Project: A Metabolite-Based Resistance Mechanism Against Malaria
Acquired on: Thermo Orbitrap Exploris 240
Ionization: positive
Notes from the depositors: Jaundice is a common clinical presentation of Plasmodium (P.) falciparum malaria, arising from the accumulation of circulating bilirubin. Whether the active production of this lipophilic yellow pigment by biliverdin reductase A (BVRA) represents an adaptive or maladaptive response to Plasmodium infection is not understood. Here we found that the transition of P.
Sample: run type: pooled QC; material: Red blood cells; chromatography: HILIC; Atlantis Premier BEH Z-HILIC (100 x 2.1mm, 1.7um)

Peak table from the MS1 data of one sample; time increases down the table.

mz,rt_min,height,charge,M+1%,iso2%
760.199,16.19,2.0e5,-,-,-
886.761,16.19,1.2e5,-,-,-
887.234,16.21,4.2e5,-,-,-
721.097,16.21,3.5e5,-,-,-
754.999,16.21,2.6e5,-,-,-
894.467,16.21,2.4e5,-,-,-
846.384,16.21,2.2e5,-,-,-
757.801,16.21,2.0e5,2,102,-
885.741,16.21,1.8e5,-,-,-
848.942,16.21,1.7e5,-,-,-
758.252,16.23,3.3e5,-,-,-
805.583,16.23,2.8e5,-,-,-
892.821,16.23,2.8e5,-,-,-
858.338,16.23,2.6e5,-,-,-
894.349,16.23,2.4e5,-,-,-
857.669,16.23,2.4e5,-,-,-
795.579,16.23,2.2e5,-,-,-
88.574,16.23,2.1e5,-,-,-
794.366,16.23,1.9e5,-,-,-
758.451,16.23,1.8e5,-,-,-
896.347,16.23,1.4e5,-,-,-
799.106,16.24,5.6e5,-,-,-
838.552,16.24,2.5e5,-,-,-
760.149,16.24,2.1e5,-,-,-
890.174,16.24,2.1e5,-,-,-
813.110,16.24,2.0e5,-,-,-
836.553,16.24,1.4e5,-,-,-
886.823,16.24,1.4e5,-,-,-
844.496,16.26,5.8e5,-,-,-
893.995,16.26,5.0e5,-,-,-
846.775,16.26,4.3e5,-,-,-
805.741,16.26,3.6e5,-,-,-
793.945,16.26,3.3e5,-,-,-
757.702,16.26,3.0e5,-,-,-
798.632,16.26,2.9e5,-,-,-
723.431,16.26,2.8e5,-,-,-
887.881,16.26,2.7e5,-,-,-
843.166,16.26,2.0e5,-,-,-
805.151,16.26,1.5e5,-,-,-
844.274,16.27,5.5e5,-,-,-
793.998,16.27,3.2e5,-,-,-
779.700,16.27,3.1e5,-,-,-
794.315,16.27,3.1e5,-,-,-
858.393,16.27,2.4e5,-,-,-
885.686,16.27,2.4e5,-,-,-
813.321,16.27,2.3e5,-,-,-
798.894,16.27,2.1e5,-,-,-
794.262,16.27,1.8e5,-,-,-
800.524,16.27,1.2e5,-,-,-
794.051,16.29,3.8e5,-,-,-
840.055,16.29,2.5e5,-,-,-
757.752,16.29,2.4e5,-,-,-
839.221,16.29,2.2e5,-,-,-
765.455,16.29,2.0e5,-,-,-
796.684,16.29,1.9e5,-,-,-
793.156,16.29,1.7e5,-,-,-
812.952,16.29,1.4e5,-,-,-
805.948,16.29,1.3e5,-,-,-
796.738,16.30,4.8e5,-,-,-
842.555,16.30,4.8e5,2,81,-
800.261,16.30,4.5e5,-,-,-
688.684,16.30,2.7e5,-,-,-
889.116,16.30,1.6e5,-,-,-
836.389,16.30,1.3e5,-,-,-
841.944,16.32,3.8e5,-,-,-
796.632,16.32,2.5e5,-,-,-
756.952,16.32,2.3e5,-,-,-
845.274,16.32,1.9e5,-,-,-
795.316,16.32,1.9e5,-,-,-
845.829,16.32,1.8e5,-,-,-
846.495,16.32,1.6e5,-,-,-
837.109,16.32,1.5e5,2,117,-
892.585,16.32,1.5e5,-,-,-
721.575,16.32,1.4e5,-,-,-
757.652,16.33,4.9e5,-,-,-
889.587,16.33,4.0e5,-,-,-
796.000,16.33,3.5e5,-,-,-
793.893,16.33,2.9e5,-,-,-
839.833,16.33,2.5e5,3,130,-
779.336,16.33,2.4e5,-,-,-
838.442,16.33,2.4e5,-,-,-
888.645,16.33,2.3e5,-,-,-
794.525,16.33,2.2e5,-,-,-
837.831,16.33,2.0e5,-,-,-
804.524,16.33,1.9e5,-,-,-
795.158,16.33,1.7e5,-,-,-
848.331,16.33,1.2e5,-,-,-
796.158,16.35,5.5e5,-,-,-
799.052,16.35,5.3e5,-,-,-
837.220,16.35,3.4e5,-,-,-
889.235,16.35,2.1e5,-,-,-
756.651,16.35,1.9e5,-,-,-
760.550,16.35,1.9e5,-,-,-
714.642,16.35,1.7e5,-,-,-
888.822,16.35,1.6e5,-,-,-
885.631,16.35,1.6e5,-,-,-
98.974,16.35,1.3e5,-,-,-
888.880,16.36,3.0e5,-,-,-
896.290,16.36,2.9e5,-,-,-
844.886,16.36,2.9e5,-,-,-
